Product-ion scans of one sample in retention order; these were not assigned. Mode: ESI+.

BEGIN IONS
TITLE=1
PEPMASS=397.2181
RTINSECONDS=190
84.046 6
86.099 15
110.073 7
116.074 100
117.077 4
135.096 5
141.070 8
169.066 14
203.088 6
213.128 4
229.160 7
249.093 7
END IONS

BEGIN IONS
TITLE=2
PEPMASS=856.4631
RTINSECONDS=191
155.086 9
186.128 11
214.124 8
229.161 17
230.119 28
284.132 71
285.133 8
314.180 6
369.222 20
397.218 54
398.221 12
468.293 6
496.289 26
497.249 6
497.289 6
610.335 11
611.327 6
643.346 100
644.348 34
645.352 7
709.404 9
856.459 22
END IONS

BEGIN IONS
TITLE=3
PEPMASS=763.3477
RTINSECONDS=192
129.104 6
147.115 10
184.065 6
212.061 11
217.137 12
226.160 13
244.171 95
245.172 11
276.060 20
309.114 13
314.177 5
345.118 30
346.122 8
373.113 23
428.190 7
492.189 14
493.193 4
520.184 7
699.348 49
700.352 23
701.352 5
763.348 100
END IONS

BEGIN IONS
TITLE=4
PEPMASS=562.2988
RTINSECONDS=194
104.055 8
130.089 4
141.068 4
175.111 11
185.095 18
203.106 13
229.159 100
230.161 15
245.118 6
316.136 5
360.200 8
END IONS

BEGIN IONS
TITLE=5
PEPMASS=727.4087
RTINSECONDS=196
155.084 17
186.127 16
214.122 7
231.174 5
243.138 5
244.134 12
256.133 8
284.129 84
285.132 9
300.159 7
314.174 8
369.218 27
370.220 5
397.214 41
398.215 10
496.284 6
497.239 5
514.294 100
515.297 28
516.300 6
610.328 4
727.409 10
END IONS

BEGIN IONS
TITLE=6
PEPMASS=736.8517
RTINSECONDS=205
133.063 6
173.131 6
183.079 9
199.074 9
213.090 13
217.085 7
230.117 100
231.120 16
243.135 6
244.132 20
312.122 13
314.174 6
346.127 8
371.161 6
381.145 14
399.157 13
466.234 8
484.244 6
494.231 12
520.196 8
599.272 6
633.281 5
END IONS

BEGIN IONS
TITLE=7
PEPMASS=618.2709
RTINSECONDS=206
116.073 6
120.083 3
167.085 18
195.081 14
217.138 100
218.140 15
219.144 3
245.133 21
246.135 4
259.079 29
260.081 3
263.143 5
264.141 4
328.139 8
356.133 11
360.197 14
361.199 3
411.210 5
475.209 13
476.211 4
503.207 4
END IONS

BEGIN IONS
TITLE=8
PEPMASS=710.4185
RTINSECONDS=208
155.084 21
169.136 15
197.131 20
199.110 15
209.095 24
215.142 100
216.145 17
227.108 20
272.165 49
280.169 39
281.174 10
308.164 25
326.174 40
385.249 23
393.255 19
411.268 10
421.249 19
439.259 32
440.261 11
478.271 30
496.283 20
710.418 54
END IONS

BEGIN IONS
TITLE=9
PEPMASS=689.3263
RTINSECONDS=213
116.073 24
136.078 61
137.081 8
159.081 7
187.075 8
197.132 41
201.127 8
207.117 7
213.126 25
215.142 7
225.127 35
229.160 12
230.116 12
279.139 20
340.156 100
341.160 26
365.188 12
383.199 41
384.201 10
411.193 67
412.196 22
574.259 10
END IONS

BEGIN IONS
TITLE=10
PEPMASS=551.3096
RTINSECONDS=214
86.099 6
126.058 4
141.105 11
155.121 19
183.117 15
183.153 7
195.116 5
200.143 53
201.128 8
211.147 5
213.127 7
215.143 9
222.125 7
228.139 6
229.159 75
308.202 4
326.213 100
327.215 8
389.214 9
389.718 4
437.744 27
438.241 13
END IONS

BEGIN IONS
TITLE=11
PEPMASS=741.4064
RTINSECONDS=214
120.083 10
155.086 18
183.153 23
211.147 10
213.093 8
215.141 8
217.137 17
229.160 12
230.118 81
231.122 11
244.135 11
245.134 14
252.139 12
302.154 12
337.230 31
365.225 41
484.300 43
485.303 15
512.295 58
513.301 15
594.334 17
741.405 100
END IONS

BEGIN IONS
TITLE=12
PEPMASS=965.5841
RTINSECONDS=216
183.155 10
211.149 13
215.142 10
230.118 5
308.202 13
316.195 5
391.243 5
393.289 5
409.250 7
421.286 8
504.327 4
522.337 9
638.358 6
650.398 11
651.402 6
733.434 9
751.449 35
752.450 13
753.451 7
852.497 14
853.500 7
965.584 100
END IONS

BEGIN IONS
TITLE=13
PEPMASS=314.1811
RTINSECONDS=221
93.078 7
98.064 9
110.072 23
116.073 12
120.082 50
127.090 11
129.105 7
130.065 7
132.082 8
138.067 7
153.144 7
155.083 26
167.117 8
171.149 7
183.147 8
184.076 8
217.136 100
218.139 19
240.114 8
245.130 43
284.142 14
302.158 12
END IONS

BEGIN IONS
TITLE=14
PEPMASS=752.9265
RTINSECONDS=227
173.131 9
215.140 100
216.143 13
226.120 22
230.115 9
308.197 9
316.188 12
340.163 43
409.245 7
425.251 12
453.246 30
454.250 8
522.270 6
537.305 9
540.279 8
620.343 7
635.354 9
636.344 7
638.352 21
639.357 7
653.362 23
654.364 10
END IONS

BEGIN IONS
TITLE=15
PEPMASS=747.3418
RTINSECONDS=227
129.103 8
130.087 4
147.114 12
217.134 4
226.155 14
232.066 4
244.167 100
245.169 15
260.060 5
329.118 4
357.112 30
358.115 7
488.288 4
504.179 3
747.341 78
END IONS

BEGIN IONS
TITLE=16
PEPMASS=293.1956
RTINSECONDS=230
110.071 7
115.009 12
132.082 8
138.130 7
139.043 11
153.061 19
157.056 8
161.067 7
171.072 22
175.066 17
178.033 7
184.115 11
189.079 9
193.076 7
193.125 12
194.086 56
207.091 8
212.097 100
213.098 12
230.108 88
239.107 10
248.118 49
END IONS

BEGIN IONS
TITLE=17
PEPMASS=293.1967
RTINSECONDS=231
102.091 22
110.073 21
111.096 16
114.097 15
129.102 24
132.045 15
135.093 21
153.061 17
171.082 15
184.054 15
189.083 32
189.104 20
194.086 28
202.132 17
212.097 71
230.108 100
231.112 21
240.049 17
243.040 19
248.122 46
249.076 15
249.127 21
END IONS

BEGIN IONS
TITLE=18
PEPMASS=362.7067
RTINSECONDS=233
100.075 12
102.060 9
116.071 63
117.076 16
120.081 33
127.087 32
138.132 12
155.083 82
156.088 12
156.140 50
158.101 12
183.150 95
184.155 11
217.134 100
218.137 13
240.173 11
245.130 42
246.128 14
252.136 22
284.141 10
302.149 9
337.224 16
END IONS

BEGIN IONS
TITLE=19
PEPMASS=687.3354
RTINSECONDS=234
120.082 5
167.082 13
183.150 9
184.108 6
185.094 6
189.088 7
195.076 5
212.103 16
213.123 11
217.082 25
223.157 5
229.155 100
230.158 14
251.149 6
288.120 6
309.145 9
332.158 4
419.194 4
440.250 16
516.212 7
534.220 17
535.222 5
END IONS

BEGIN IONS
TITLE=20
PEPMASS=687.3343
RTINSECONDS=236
120.081 5
157.098 5
167.082 14
183.149 9
184.109 6
185.093 10
189.088 9
195.077 5
211.144 4
212.103 20
213.122 7
217.082 21
229.155 100
230.158 13
288.121 7
309.145 7
314.149 5
440.251 12
516.208 4
534.220 12
535.219 4
647.302 6
END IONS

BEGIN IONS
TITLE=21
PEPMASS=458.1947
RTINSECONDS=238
86.100 11
98.059 8
110.071 12
116.070 30
126.055 10
129.103 16
130.090 11
133.059 8
154.050 12
169.133 10
172.103 10
183.150 12
197.129 11
202.055 13
229.156 100
230.156 10
239.114 10
259.108 8
263.140 11
277.095 8
309.085 11
360.192 23
END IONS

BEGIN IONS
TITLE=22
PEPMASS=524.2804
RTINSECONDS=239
110.071 51
116.073 59
120.083 39
129.103 35
167.082 27
169.135 48
183.151 29
197.127 82
213.124 28
217.134 60
230.114 33
235.115 27
245.127 44
248.104 27
376.684 31
426.221 53
426.720 47
474.743 100
475.247 43
475.747 37
480.261 33
508.248 30
END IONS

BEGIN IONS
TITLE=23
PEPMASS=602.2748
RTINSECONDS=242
116.073 20
120.082 5
167.085 13
215.088 6
217.138 100
218.141 13
243.083 9
245.133 36
246.136 6
257.099 7
263.143 10
340.137 31
341.141 6
360.197 16
361.201 3
459.213 8
END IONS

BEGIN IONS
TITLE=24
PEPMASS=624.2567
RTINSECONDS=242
110.073 4
116.073 4
120.084 3
169.137 3
183.152 2
217.137 7
244.132 2
285.125 8
326.208 2
380.131 8
381.137 2
382.180 6
383.180 2
481.195 9
482.195 3
509.191 4
527.201 25
528.205 10
529.201 4
540.014 4
622.038 19
624.256 100
END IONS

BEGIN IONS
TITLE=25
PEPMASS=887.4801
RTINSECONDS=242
155.084 6
211.148 5
229.159 5
233.132 7
245.129 5
252.137 11
261.127 12
326.211 6
337.228 29
338.231 8
365.225 35
366.227 6
480.289 43
481.292 12
484.300 6
505.246 6
528.286 6
627.361 7
744.415 6
745.424 5
772.416 11
887.480 100
END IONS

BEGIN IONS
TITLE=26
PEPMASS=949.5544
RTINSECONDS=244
116.073 5
187.108 4
197.133 5
213.126 100
214.129 19
217.136 9
229.158 6
230.113 8
244.129 5
312.195 7
326.212 9
340.163 7
360.191 4
425.254 4
453.251 5
635.352 4
636.341 4
638.361 5
653.364 12
654.370 4
933.539 6
934.554 4
END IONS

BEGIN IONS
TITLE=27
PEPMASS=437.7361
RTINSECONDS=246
110.071 11
116.071 54
120.079 7
134.071 100
135.075 13
156.079 9
197.132 7
206.130 18
233.139 14
234.122 17
247.155 54
248.157 12
254.098 7
261.133 18
275.151 47
346.220 7
374.213 12
402.214 8
408.185 34
409.188 11
419.212 7
436.182 7
END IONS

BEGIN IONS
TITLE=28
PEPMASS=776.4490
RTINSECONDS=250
148.067 6
169.139 14
197.136 17
229.162 11
230.121 32
244.137 10
245.121 100
246.125 10
296.207 13
298.189 9
331.172 9
342.189 9
355.169 8
395.277 12
397.257 7
455.281 6
472.306 8
583.342 24
584.345 13
707.431 7
725.435 15
726.448 10
END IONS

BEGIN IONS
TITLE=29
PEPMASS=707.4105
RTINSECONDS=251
116.074 77
120.086 41
130.055 29
169.106 36
183.156 52
186.131 100
197.134 31
211.151 53
214.125 29
215.142 25
217.140 28
229.163 59
230.119 39
235.127 26
245.129 25
284.135 39
376.168 23
382.212 29
386.210 33
460.227 24
543.312 24
600.852 30
END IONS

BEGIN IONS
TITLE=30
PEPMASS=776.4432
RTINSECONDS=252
169.139 8
197.133 14
209.097 7
230.120 20
245.119 100
246.124 12
296.204 17
331.169 10
342.187 10
355.168 9
395.274 10
455.275 9
472.302 7
486.279 9
496.323 7
555.339 10
583.337 29
584.342 10
626.364 8
707.423 8
725.438 14
726.433 7
END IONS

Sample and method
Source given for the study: environmental samples
MS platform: maXis
Preparation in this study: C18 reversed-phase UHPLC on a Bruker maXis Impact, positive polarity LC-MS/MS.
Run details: material: bacterial isolate; setting: cave
Title: Cave Bacteria Metabolic Profiling
MassIVE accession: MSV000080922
